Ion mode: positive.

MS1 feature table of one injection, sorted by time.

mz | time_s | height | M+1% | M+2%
460.243 | 155 | 9.7e3 | - | -
472.285 | 155 | 7.4e3 | 53 | -
401.834 | 155 | 5.3e3 | - | -
215.089 | 155 | 5.2e3 | - | -
612.983 | 156 | 6.3e3 | - | -
679.072 | 156 | 1.8e4 | - | -
618.949 | 156 | 1.8e4 | 78 | -
660.918 | 156 | 1.2e4 | - | -
791.906 | 156 | 1.1e4 | 119 | -
660.631 | 156 | 8.1e3 | - | -
844.734 | 156 | 7.9e3 | - | -
770.572 | 156 | 7.8e3 | 107 | -
836.739 | 156 | 7.3e3 | 175 | -
618.816 | 156 | 7.2e3 | - | -
608.308 | 156 | 6.6e3 | - | -
578.307 | 156 | 6.0e3 | - | -
950.489 | 156 | 4.9e3 | - | -
733.088 | 156 | 4.7e3 | - | -
550.510 | 156 | 4.5e3 | - | -
661.210 | 156 | 4.4e3 | 100 | -
694.785 | 156 | 3.3e4 | - | -
695.217 | 156 | 3.3e4 | - | -
619.070 | 156 | 3.1e4 | - | -
619.194 | 156 | 2.7e4 | - | -
840.570 | 156 | 2.5e4 | 133 | -
619.320 | 156 | 2.2e4 | - | -
998.103 | 156 | 2.2e4 | - | -
626.188 | 156 | 2.2e4 | - | -
997.895 | 156 | 2.2e4 | - | -
695.358 | 156 | 2.1e4 | - | -
626.065 | 156 | 2.1e4 | - | -
831.583 | 156 | 1.9e4 | 219 | -
552.510 | 156 | 1.9e4 | - | -
998.298 | 156 | 1.9e4 | - | -
679.211 | 156 | 1.8e4 | - | -
713.358 | 156 | 1.8e4 | - | -
713.075 | 156 | 1.7e4 | - | -
720.921 | 156 | 1.7e4 | - | -
626.310 | 156 | 1.7e4 | - | -
552.397 | 156 | 1.7e4 | 56 | -
713.218 | 156 | 1.7e4 | - | -
678.924 | 156 | 1.6e4 | - | -
792.081 | 156 | 1.5e4 | - | -
997.697 | 156 | 1.4e4 | 47 | -
844.404 | 156 | 1.4e4 | - | -
679.351 | 156 | 1.3e4 | - | -
552.286 | 156 | 1.3e4 | 102 | -
713.501 | 156 | 1.3e4 | - | -
998.496 | 156 | 1.3e4 | - | -
695.504 | 156 | 1.2e4 | - | -
660.777 | 156 | 1.2e4 | - | -
810.912 | 156 | 1.2e4 | - | -
720.635 | 156 | 1.2e4 | - | -
837.906 | 156 | 1.1e4 | 132 | -
707.364 | 156 | 1.1e4 | - | -
770.730 | 156 | 1.1e4 | - | -
835.403 | 156 | 1.1e4 | - | -
721.065 | 156 | 1.1e4 | - | -
847.057 | 156 | 1.0e4 | - | -
594.313 | 156 | 1.0e4 | - | -
707.510 | 156 | 1.0e4 | - | -
661.345 | 156 | 9.8e3 | - | -
840.404 | 156 | 9.5e3 | - | -
452.728 | 156 | 9.5e3 | - | -
717.498 | 156 | 9.4e3 | - | -
608.195 | 156 | 9.2e3 | - | -
594.438 | 156 | 9.1e3 | - | -
844.243 | 156 | 8.8e3 | 141 | -
661.064 | 156 | 8.7e3 | - | -
707.221 | 156 | 8.5e3 | - | -
676.494 | 156 | 8.5e3 | - | -
619.571 | 156 | 8.5e3 | - | -
717.781 | 156 | 8.0e3 | - | -
718.498 | 156 | 7.5e3 | - | -
718.637 | 156 | 7.4e3 | - | -
678.783 | 156 | 7.4e3 | - | -
718.353 | 156 | 7.2e3 | - | -
847.397 | 156 | 7.1e3 | - | -
718.780 | 156 | 7.0e3 | - | -
721.205 | 156 | 6.9e3 | - | -
850.736 | 156 | 6.8e3 | 80 | -
771.074 | 156 | 6.8e3 | - | -
749.398 | 156 | 6.8e3 | - | -
676.634 | 156 | 6.4e3 | - | -
578.431 | 156 | 6.1e3 | - | -
997.496 | 156 | 6.0e3 | - | -
724.067 | 156 | 5.9e3 | - | -
843.237 | 156 | 5.8e3 | 113 | -
723.783 | 156 | 5.8e3 | - | -
608.067 | 156 | 5.7e3 | - | -
723.930 | 156 | 5.7e3 | - | -
594.560 | 156 | 5.5e3 | - | -
850.567 | 156 | 5.5e3 | 112 | -
857.071 | 156 | 5.3e3 | - | -
625.818 | 156 | 5.2e3 | - | -
749.222 | 156 | 5.2e3 | 99 | -
655.754 | 156 | 5.1e3 | - | -
810.247 | 156 | 5.0e3 | - | -
950.286 | 156 | 4.9e3 | - | -
716.209 | 156 | 4.9e3 | - | -
